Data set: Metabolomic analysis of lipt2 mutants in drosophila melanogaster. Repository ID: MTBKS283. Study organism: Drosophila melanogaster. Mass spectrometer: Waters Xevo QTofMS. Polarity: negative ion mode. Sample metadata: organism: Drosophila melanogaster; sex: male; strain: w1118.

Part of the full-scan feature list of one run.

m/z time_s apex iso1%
87.008 143 4.8e1 -
306.077 144 1.6e2 14
156.989 155 4.5e1 -
118.918 157 1.9e1 -
127.003 157 4.5e1 -
112.986 159 2.2e1 -
202.989 161 3.1e1 -
119.032 161 2.4e1 -
112.983 162 1.7e1 -
119.037 168 2.3e1 -
147.065 168 5.3e2 7
118.919 171 1.8e1 -
240.969 180 1.7e1 -
112.987 182 2.2e1 -
421.075 184 2.1e1 -
142.975 194 1.6e1 -
127.001 200 5.6e1 -
112.985 200 2.4e1 -
234.062 204 8.0e1 10
236.081 204 5.6e1 -
117.019 206 5.6e2 -
119.034 206 2.9e1 -
73.029 207 8.4e1 -
99.008 207 1.7e1 -
220.082 217 1.5e2 -
137.027 222 2.6e1 -
202.986 225 3.5e1 -
119.035 225 3.1e1 -
142.019 225 1.7e1 -
192.066 228 1.1e2 -
217.002 230 1.0e2 11
202.989 236 3.9e1 -
112.985 236 2.4e1 -
115.003 246 1.5e2 -
796.118 246 2.6e1 -
71.014 246 1.7e1 -
133.013 246 8.4e2 6
662.099 246 5.1e2 27
540.051 246 1.4e2 -
119.035 248 2.9e1 -
